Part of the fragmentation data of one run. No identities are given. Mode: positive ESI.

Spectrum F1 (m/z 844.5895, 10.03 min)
117.0910, 3; 157.1224, 2; 175.1339, 3; 186.1249, 4; 389.2552, 4; 447.2967, 6; 505.3392, 4; 563.3779, 4; 621.4229, 4; 679.4644, 4; 737.5067, 3; 738.5118, 2; 795.5485, 2; 844.5879, 100

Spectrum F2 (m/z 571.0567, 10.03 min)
155.0798, 3; 174.0706, 4; 203.0936, 5; 209.0291, 3; 232.1148, 6; 247.0474, 4; 249.0653, 4; 337.1077, 6; 365.1440, 3; 389.2552, 6; 447.2933, 4; 505.3418, 5; 563.3821, 4; 571.0566, 100

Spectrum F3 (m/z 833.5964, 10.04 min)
115.0756, 44; 117.0910, 79; 157.1210, 47; 175.1334, 100; 186.1248, 42; 233.1764, 43; 389.2534, 77; 447.2955, 81; 505.3368, 59; 563.3771, 73; 621.4246, 55; 679.4639, 43; 737.5110, 37; 795.5506, 43

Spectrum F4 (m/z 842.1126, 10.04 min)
115.0756, 39; 117.0913, 100; 157.1211, 45; 175.1344, 74; 186.1250, 55; 233.1779, 48; 389.2523, 48; 447.2952, 87; 505.3370, 79; 563.3807, 74; 621.4228, 81; 679.4661, 70; 737.5049, 53; 795.5509, 41

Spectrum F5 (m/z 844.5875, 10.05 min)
117.0908, 4; 157.1229, 2; 175.1333, 3; 186.1250, 4; 233.1743, 2; 389.2545, 4; 447.2946, 5; 505.3362, 5; 563.3777, 5; 621.4219, 5; 679.4631, 4; 737.5056, 4; 795.5484, 3; 844.5875, 100

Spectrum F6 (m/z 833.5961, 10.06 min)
99.0812, 32; 115.0756, 51; 117.0912, 88; 157.1225, 57; 175.1338, 100; 186.1243, 51; 233.1752, 62; 389.2538, 77; 447.2955, 78; 505.3380, 84; 563.3784, 72; 621.4227, 65; 679.4648, 64; 737.5051, 47

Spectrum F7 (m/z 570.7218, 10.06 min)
174.0730, 6; 203.0936, 3; 204.0921, 2; 209.0316, 3; 232.1139, 3; 249.0626, 3; 251.0600, 2; 307.1069, 2; 337.1046, 2; 389.2524, 4; 447.2920, 3; 505.3321, 2; 563.3805, 4; 570.7225, 100

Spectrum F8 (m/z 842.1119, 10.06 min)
117.0911, 84; 157.1044, 38; 175.1333, 89; 186.1242, 59; 233.1775, 53; 389.2524, 71; 447.2942, 95; 505.3385, 100; 563.3790, 97; 564.3838, 37; 621.4224, 89; 679.4633, 86; 737.5047, 57; 795.5471, 48

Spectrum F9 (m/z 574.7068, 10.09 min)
174.0718, 14; 203.0947, 14; 209.0335, 15; 249.0647, 21; 307.1051, 11; 337.1075, 22; 365.1420, 15; 447.2968, 13; 505.3359, 15; 563.3808, 15; 571.0587, 23; 571.3892, 100; 571.7241, 44; 572.0511, 14

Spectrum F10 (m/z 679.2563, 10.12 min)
337.1071, 45; 338.1089, 10; 365.1388, 100; 366.1427, 22

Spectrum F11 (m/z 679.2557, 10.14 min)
337.1067, 56; 338.1091, 10; 365.1380, 100; 366.1410, 22; 367.1463, 3

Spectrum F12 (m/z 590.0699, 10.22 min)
117.0923, 2; 203.0911, 2; 249.0616, 3; 331.2109, 2; 365.1445, 4; 371.2397, 3; 389.2539, 3; 409.2646, 2; 423.1877, 2; 447.2992, 5; 505.3384, 4; 525.3612, 2; 563.3854, 2; 590.0702, 100

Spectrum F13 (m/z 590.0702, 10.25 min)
117.0905, 2; 174.0736, 3; 203.0958, 2; 204.0931, 2; 247.0499, 2; 249.0617, 3; 307.1076, 3; 313.2011, 2; 389.2507, 3; 409.2693, 2; 447.2957, 3; 505.3377, 4; 563.3787, 4; 590.0693, 100

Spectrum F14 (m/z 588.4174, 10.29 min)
117.0919, 35; 174.0724, 53; 203.0930, 58; 313.2001, 34; 331.2097, 36; 389.2504, 56; 409.2669, 47; 438.2921, 34; 438.7912, 35; 447.2970, 82; 505.3342, 77; 558.0177, 63; 563.3779, 100; 586.0423, 37

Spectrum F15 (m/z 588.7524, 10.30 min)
174.0723, 90; 203.0947, 46; 232.1161, 58; 249.0639, 44; 261.1339, 41; 307.1049, 45; 380.2506, 48; 389.2519, 84; 409.2681, 39; 438.2915, 38; 447.2946, 64; 505.3391, 100; 558.0237, 77; 563.3796, 69

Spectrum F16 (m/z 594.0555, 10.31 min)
174.0729, 10; 203.0920, 5; 209.0330, 7; 232.1158, 5; 249.0636, 10; 365.1460, 5; 447.2957, 5; 481.2301, 6; 505.3358, 7; 590.4029, 24; 590.7391, 100; 591.0736, 49; 591.4068, 15; 591.7420, 5

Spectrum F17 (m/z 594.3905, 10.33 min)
174.0720, 29; 191.0224, 13; 209.0332, 16; 247.0494, 21; 249.0620, 28; 307.1072, 17; 365.1491, 20; 481.2349, 13; 505.3454, 23; 539.2762, 15; 563.3807, 14; 590.7361, 34; 591.0745, 100; 591.4101, 33

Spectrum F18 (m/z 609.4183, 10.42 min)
115.0744, 3; 117.0902, 3; 174.0714, 3; 203.0910, 2; 249.0655, 2; 380.2476, 4; 389.2532, 3; 438.2951, 2; 447.3005, 3; 467.3110, 2; 503.3237, 2; 505.3331, 5; 563.3808, 2; 609.4180, 100

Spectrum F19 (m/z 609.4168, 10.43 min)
115.0746, 2; 174.0714, 4; 203.0934, 2; 232.1152, 3; 249.0644, 2; 371.2455, 2; 380.2492, 2; 389.2526, 4; 409.2652, 3; 438.2915, 2; 447.2975, 4; 505.3405, 4; 563.3796, 4; 609.4176, 100

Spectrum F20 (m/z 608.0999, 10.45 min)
117.0902, 58; 155.0795, 52; 174.0728, 66; 175.0745, 54; 175.1336, 70; 203.0963, 100; 261.1367, 56; 380.2401, 46; 389.2541, 92; 409.2710, 61; 447.2966, 88; 467.3105, 69; 505.3399, 54; 563.3786, 97

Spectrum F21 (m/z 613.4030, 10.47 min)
174.0724, 14; 175.0712, 9; 203.0938, 15; 232.1152, 14; 249.0634, 16; 365.1490, 9; 423.1921, 11; 505.3357, 11; 563.3770, 9; 609.7513, 48; 610.0847, 100; 610.3508, 14; 610.4199, 61; 610.7532, 20

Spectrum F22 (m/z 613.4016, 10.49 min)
174.0731, 15; 203.0939, 9; 209.0320, 9; 247.0506, 8; 249.0635, 14; 307.1065, 11; 423.1896, 8; 447.2975, 8; 505.3375, 10; 609.7535, 44; 610.0868, 100; 610.3479, 10; 610.4205, 60; 610.7545, 17

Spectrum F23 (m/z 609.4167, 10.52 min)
117.0907, 3; 174.0737, 3; 175.1331, 2; 203.0942, 2; 232.1141, 2; 331.2122, 2; 389.2520, 4; 438.2921, 2; 447.2971, 5; 505.3398, 4; 563.3803, 4; 606.5186, 10; 607.5186, 3; 609.4171, 100

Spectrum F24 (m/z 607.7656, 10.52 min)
117.0913, 8; 174.0720, 6; 313.2000, 5; 323.2575, 32; 324.2614, 5; 380.2496, 6; 389.2524, 12; 409.2712, 6; 438.2891, 8; 447.2953, 14; 467.3128, 6; 505.3375, 12; 563.3790, 7; 605.5153, 100

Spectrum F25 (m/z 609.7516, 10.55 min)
117.0911, 2; 324.2619, 2; 371.2453, 2; 380.2477, 2; 389.2509, 3; 409.2705, 2; 438.2944, 2; 447.2928, 5; 467.3151, 3; 505.3365, 5; 563.3777, 4; 606.5185, 9; 607.5213, 4; 609.7512, 100

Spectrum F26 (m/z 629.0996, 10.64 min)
117.0901, 4; 371.2403, 2; 380.2470, 3; 389.2537, 6; 409.2697, 4; 447.2943, 6; 467.3112, 5; 496.3340, 2; 505.3372, 4; 525.3577, 2; 563.3826, 4; 621.4224, 5; 622.4186, 2; 629.0983, 100

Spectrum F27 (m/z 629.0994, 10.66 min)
115.0760, 2; 117.0909, 3; 313.2012, 3; 380.2481, 3; 389.2547, 5; 409.2706, 3; 438.2911, 3; 447.2976, 7; 467.3141, 3; 496.3330, 2; 505.3361, 6; 563.3804, 5; 621.4208, 6; 629.0994, 100

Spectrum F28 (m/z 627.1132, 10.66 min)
117.0917, 17; 313.1987, 12; 380.2474, 17; 389.2563, 27; 409.2688, 23; 438.2870, 11; 438.7921, 14; 447.2954, 25; 467.3077, 11; 505.3368, 26; 563.3792, 22; 621.4269, 18; 624.0363, 100; 625.0384, 16

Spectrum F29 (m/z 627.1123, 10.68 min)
117.0909, 25; 175.1338, 23; 380.2462, 17; 389.2552, 33; 409.2711, 29; 438.2874, 22; 447.2961, 45; 467.3083, 22; 496.3313, 17; 505.3348, 41; 563.3805, 32; 621.4196, 30; 624.0372, 100; 625.0435, 15

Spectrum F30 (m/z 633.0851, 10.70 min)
174.0746, 11; 203.0930, 7; 232.1149, 6; 249.0661, 11; 389.2542, 6; 505.3338, 6; 539.2706, 6; 563.3795, 10; 621.4193, 9; 629.0978, 13; 629.4347, 81; 629.7675, 100; 630.0999, 45; 630.4382, 14

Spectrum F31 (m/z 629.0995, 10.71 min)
117.0912, 2; 175.1336, 3; 313.1989, 2; 380.2471, 3; 389.2534, 5; 409.2690, 3; 438.2917, 3; 447.2946, 5; 467.3113, 3; 496.3321, 2; 505.3383, 4; 563.3797, 5; 621.4214, 5; 629.0991, 100

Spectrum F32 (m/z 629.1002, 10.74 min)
117.0914, 3; 313.1998, 2; 380.2482, 2; 389.2511, 4; 409.2701, 3; 438.2907, 4; 447.2961, 6; 467.3098, 3; 496.3340, 2; 505.3359, 5; 525.3549, 2; 563.3789, 4; 621.4218, 4; 629.0991, 100

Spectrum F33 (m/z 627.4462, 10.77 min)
117.0909, 51; 175.1330, 42; 313.2000, 36; 380.2487, 43; 389.2534, 64; 409.2703, 54; 438.2902, 47; 447.2955, 80; 467.3111, 41; 496.3300, 39; 505.3370, 66; 563.3793, 79; 621.4205, 71; 624.0346, 100

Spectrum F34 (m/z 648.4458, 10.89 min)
117.0905, 4; 337.1060, 26; 338.1076, 4; 380.2520, 4; 389.2540, 7; 409.2712, 4; 447.2936, 7; 467.3129, 3; 496.3358, 5; 505.3360, 7; 506.3370, 3; 563.3794, 6; 621.4194, 5; 648.4459, 100

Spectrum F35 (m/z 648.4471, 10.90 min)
117.0907, 4; 337.1077, 17; 338.1120, 4; 380.2498, 4; 389.2526, 7; 409.2688, 4; 438.2908, 4; 447.2936, 7; 467.3084, 4; 496.3326, 3; 505.3376, 6; 563.3754, 5; 621.4223, 6; 648.4462, 100

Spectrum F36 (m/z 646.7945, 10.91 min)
117.0920, 49; 175.1352, 47; 233.1777, 39; 337.1051, 100; 380.2506, 64; 389.2511, 84; 409.2679, 67; 438.2900, 54; 447.2928, 88; 467.3111, 57; 496.3366, 48; 505.3383, 93; 563.3798, 69; 621.4182, 84

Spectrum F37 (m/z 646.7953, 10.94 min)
117.0912, 61; 175.1340, 40; 313.1998, 42; 337.1064, 67; 380.2482, 70; 389.2538, 76; 409.2699, 69; 438.2934, 71; 447.2957, 100; 467.3102, 55; 496.3328, 51; 505.3394, 87; 563.3781, 79; 621.4224, 99

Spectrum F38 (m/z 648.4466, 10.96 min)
117.0909, 3; 175.1333, 3; 337.1058, 7; 380.2494, 4; 389.2527, 5; 409.2695, 4; 438.2905, 5; 447.2956, 5; 467.3145, 4; 505.3362, 6; 525.3556, 3; 563.3776, 5; 621.4220, 6; 648.4466, 100

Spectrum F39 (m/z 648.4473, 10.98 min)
117.0911, 4; 175.1338, 3; 337.1059, 6; 380.2496, 3; 389.2526, 5; 409.2706, 4; 438.2924, 5; 447.2961, 7; 467.3124, 3; 496.3342, 3; 505.3370, 6; 563.3806, 6; 621.4205, 6; 648.4471, 100

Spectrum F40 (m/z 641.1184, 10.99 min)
117.0907, 75; 175.1333, 67; 351.2288, 62; 380.2498, 53; 389.2544, 100; 409.2693, 76; 438.2929, 70; 447.2947, 92; 467.3122, 74; 496.3365, 53; 505.3380, 77; 525.3529, 36; 563.3789, 65; 621.4221, 57

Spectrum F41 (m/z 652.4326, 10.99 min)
174.0724, 13; 175.0712, 6; 232.1140, 6; 247.0469, 6; 337.1055, 39; 365.1487, 6; 423.1916, 6; 505.3387, 6; 621.4231, 7; 648.4462, 11; 648.7800, 95; 649.1149, 100; 649.4489, 53; 649.7830, 14

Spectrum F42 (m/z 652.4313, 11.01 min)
174.0723, 7; 203.0935, 8; 249.0658, 7; 307.1052, 7; 337.1069, 49; 338.1112, 8; 365.1470, 7; 563.3774, 6; 621.4171, 5; 648.4432, 12; 648.7818, 100; 649.1149, 98; 649.4503, 46; 649.7876, 13

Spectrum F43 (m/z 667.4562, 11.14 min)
175.1318, 4; 186.1258, 3; 380.2491, 4; 389.2534, 5; 409.2702, 7; 409.7719, 4; 438.2890, 5; 447.2942, 10; 467.3106, 5; 496.3334, 6; 505.3407, 6; 563.3798, 5; 621.4202, 4; 667.4597, 100

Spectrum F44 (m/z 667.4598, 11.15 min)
117.0907, 6; 175.1349, 3; 186.1248, 4; 313.2040, 3; 389.2549, 6; 409.2686, 7; 438.2932, 5; 447.2952, 8; 467.3132, 7; 496.3339, 5; 505.3381, 6; 563.3751, 5; 621.4183, 6; 667.4595, 100

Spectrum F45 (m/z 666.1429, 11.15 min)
157.1053, 50; 175.1317, 68; 313.2013, 53; 380.2485, 65; 389.2541, 90; 409.2685, 76; 438.2902, 85; 447.2950, 83; 467.3086, 66; 496.3385, 73; 505.3344, 100; 525.3570, 56; 563.3806, 76; 621.4246, 85

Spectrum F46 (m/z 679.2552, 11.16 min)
337.1051, 43; 338.1083, 4; 365.1384, 100; 366.1414, 20

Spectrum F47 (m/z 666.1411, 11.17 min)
117.0913, 84; 175.1333, 64; 380.2506, 51; 389.2489, 83; 409.2703, 71; 438.2892, 88; 438.7894, 47; 447.2929, 84; 467.3141, 83; 496.3296, 73; 505.3359, 100; 525.3556, 47; 563.3812, 79; 621.4196, 95

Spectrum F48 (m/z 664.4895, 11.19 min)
117.0907, 40; 157.1224, 44; 175.1328, 43; 380.2493, 66; 389.2527, 88; 409.2692, 73; 438.2903, 53; 447.2948, 100; 467.3111, 77; 496.3305, 62; 505.3361, 65; 525.3506, 42; 563.3781, 71; 621.4213, 85

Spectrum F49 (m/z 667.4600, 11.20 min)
117.0908, 5; 351.2278, 3; 380.2488, 5; 389.2514, 6; 409.2698, 5; 438.2898, 5; 447.2928, 7; 467.3058, 4; 496.3344, 4; 505.3359, 6; 525.3514, 3; 563.3787, 6; 621.4213, 5; 667.4590, 100

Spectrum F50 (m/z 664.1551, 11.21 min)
117.0908, 58; 175.1335, 46; 186.1248, 42; 380.2484, 53; 389.2527, 72; 409.2715, 71; 438.2897, 83; 447.2953, 100; 467.3102, 64; 467.8157, 41; 496.3307, 57; 505.3370, 86; 563.3788, 68; 621.4199, 72

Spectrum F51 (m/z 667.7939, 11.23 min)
117.0911, 3; 351.2298, 3; 380.2480, 3; 389.2517, 5; 409.2708, 4; 438.2890, 5; 447.2942, 5; 467.3134, 3; 496.3322, 3; 505.3348, 4; 525.3503, 3; 563.3794, 5; 621.4205, 5; 667.7943, 100

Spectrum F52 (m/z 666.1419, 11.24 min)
117.0916, 60; 175.1334, 44; 313.2008, 39; 380.2466, 45; 389.2547, 75; 409.2705, 63; 438.2918, 72; 447.2954, 100; 467.3146, 72; 496.3344, 47; 505.3383, 88; 525.3551, 42; 563.3792, 71; 621.4225, 80

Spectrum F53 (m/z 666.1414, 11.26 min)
117.0912, 62; 175.1340, 56; 380.2473, 52; 389.2525, 72; 409.2688, 87; 438.2916, 91; 447.2955, 100; 467.3120, 80; 467.8128, 41; 496.3349, 64; 505.3358, 100; 525.3537, 46; 563.3813, 80; 621.4218, 82

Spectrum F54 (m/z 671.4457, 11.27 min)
667.4628, 5; 667.7941, 71; 668.1277, 100; 668.4630, 59; 668.7976, 24; 669.1301, 8

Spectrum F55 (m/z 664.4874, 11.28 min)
117.0908, 62; 175.1330, 40; 380.2500, 47; 389.2532, 66; 409.2700, 73; 438.2908, 64; 438.7910, 37; 447.2955, 100; 467.3103, 60; 496.3325, 39; 496.8334, 33; 505.3366, 74; 563.3783, 65; 621.4187, 72

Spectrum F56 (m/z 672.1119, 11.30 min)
174.0724, 6; 232.1136, 7; 261.1336, 6; 307.1055, 6; 505.3419, 6; 539.2718, 6; 563.3779, 7; 597.3143, 6; 621.4210, 9; 655.3606, 6; 668.1262, 14; 668.4626, 100; 668.7955, 77; 669.1310, 29

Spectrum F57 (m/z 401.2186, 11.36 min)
115.9633, 17; 147.1168, 18; 191.1445, 25; 248.0710, 20; 264.1033, 27; 271.1099, 14; 328.0361, 9; 344.6666, 17; 352.6807, 100; 353.1823, 37; 353.6831, 18; 354.1800, 18; 354.6833, 9; 399.3101, 44

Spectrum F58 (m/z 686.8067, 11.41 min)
117.0895, 4; 175.1355, 5; 380.2460, 9; 409.2686, 8; 438.2874, 5; 445.2812, 4; 447.2939, 10; 466.2954, 4; 467.3104, 4; 496.3343, 5; 505.3312, 5; 563.3737, 4; 679.4625, 5; 686.8051, 100

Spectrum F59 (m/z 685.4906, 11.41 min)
115.0753, 100; 117.0922, 96; 175.1331, 94; 380.2515, 68; 409.2741, 64; 447.2945, 92; 466.2973, 75; 467.3197, 82; 467.8152, 98; 505.3366, 91; 525.3538, 79; 583.4041, 68; 621.4183, 91; 679.4731, 68

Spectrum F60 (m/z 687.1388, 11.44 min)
115.0759, 3; 389.2531, 6; 409.2679, 4; 438.2883, 9; 447.2953, 9; 467.3059, 5; 467.8124, 4; 496.3258, 3; 505.3299, 5; 525.8508, 4; 563.3793, 4; 621.4202, 6; 679.4640, 6; 687.1407, 100

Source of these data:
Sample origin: Homo sapiens
Mass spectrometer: maXis
Preparation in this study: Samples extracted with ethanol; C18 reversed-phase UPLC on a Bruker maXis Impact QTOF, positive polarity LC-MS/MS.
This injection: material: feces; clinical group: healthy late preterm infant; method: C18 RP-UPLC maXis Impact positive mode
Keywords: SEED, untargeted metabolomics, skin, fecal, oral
